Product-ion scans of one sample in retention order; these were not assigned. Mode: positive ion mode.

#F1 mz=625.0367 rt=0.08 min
477.9897:0.039
540.0060:0.100
558.0168:0.035
622.0289:1.000
623.0313:0.176

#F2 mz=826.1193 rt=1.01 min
188.0709:0.242
189.0739:0.033
205.0969:0.142
622.0293:1.000
623.0320:0.140

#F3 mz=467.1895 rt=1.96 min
120.0810:0.054
287.1230:0.091
449.1802:0.100
467.1904:1.000

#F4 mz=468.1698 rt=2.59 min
90.0555:0.157
174.1145:0.071
184.0984:0.208
185.0982:0.053
202.1077:0.447
203.1146:0.054
220.1178:1.000
221.1222:0.147

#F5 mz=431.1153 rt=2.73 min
137.0933:0.022
141.0542:0.021
164.0817:0.038
165.0906:0.749
166.0930:0.113
205.1190:0.020
227.0518:1.000
228.0554:0.081

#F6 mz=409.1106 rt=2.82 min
83.0846:0.048
116.0156:0.401
130.0477:0.060
130.0895:0.061
142.0334:0.056
144.0113:0.323
159.0832:0.491
161.0805:0.039
162.0220:1.000
163.0219:0.050
164.0169:0.042
230.1379:0.035
262.1125:0.167
263.1102:0.051
279.1372:0.064
333.1484:0.157
334.1526:0.049
335.1447:0.047
365.1177:0.061
366.1298:0.039
409.1118:0.142

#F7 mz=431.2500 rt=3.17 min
86.0981:0.287
129.1017:0.058
143.1171:0.427
148.0598:0.082
150.0773:0.125
151.0813:0.075
164.0816:0.074
165.0909:1.000
166.0934:0.110
171.1153:0.097
173.0926:0.039
173.1261:0.057
225.1019:0.043
261.1466:0.124
262.1485:0.043
384.1255:0.040

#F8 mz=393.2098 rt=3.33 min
119.0478:0.089
130.0518:0.021
136.0733:0.023
147.0443:0.543
148.0465:0.045
167.0851:0.019
187.0790:0.019
204.0996:0.033
232.0961:0.038
393.2090:1.000

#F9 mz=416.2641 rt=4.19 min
86.0955:0.043
121.1015:0.043
143.1173:0.072
149.0231:0.095
173.1289:0.036
326.2389:0.064
362.2379:0.034
366.2267:0.052
380.2449:0.049
398.2538:1.000
399.2571:0.184
400.2576:0.035
416.2653:0.137

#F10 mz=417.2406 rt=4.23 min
70.0667:0.040
89.0623:0.073
129.1006:0.065
133.0831:0.057
144.0689:0.043
149.0222:0.119
366.2279:0.063
398.2539:1.000
399.2568:0.388
400.2578:0.058
415.2276:0.042

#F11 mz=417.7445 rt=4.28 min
86.0970:0.529
129.1036:0.144
149.0231:0.092
179.1203:0.083
192.1020:0.075
195.1457:0.075
199.1800:0.140
225.1245:0.117
235.1095:0.088
241.1529:0.224
247.1072:0.257
248.1134:0.082
248.1392:0.115
264.1346:0.115
277.1203:0.081
282.1464:0.179
312.1547:0.082
366.2271:0.069
395.2292:0.445
398.2537:1.000
399.2607:0.242
407.2320:0.069

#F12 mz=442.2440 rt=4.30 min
121.1023:0.091
133.0855:0.081
147.1123:0.083
149.1374:0.054
165.0701:0.063
173.1332:0.079
174.0394:0.062
202.0667:0.166
209.1519:0.168
333.0800:0.083
346.2030:0.096
354.2251:0.078
378.2289:0.067
382.2319:0.055
392.2028:0.067
396.2395:0.176
397.2424:0.063
410.2186:0.142
414.2355:0.091
415.2447:0.089
440.2281:0.071
442.2435:1.000

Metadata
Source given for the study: food metagenome
MS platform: maXis
Study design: A reference collection of about 3500 food and beverage samples from the Global FoodOmics Project, analysed by untargeted LC-MS/MS to support a food-specific spectral search tool. The runs are not arranged as a controlled experiment with comparison groups.
Method: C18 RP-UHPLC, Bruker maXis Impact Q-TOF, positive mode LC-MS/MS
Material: food and beverage
Extract: ethanol
Data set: Global Foodomics dataset 3500
Tags: food
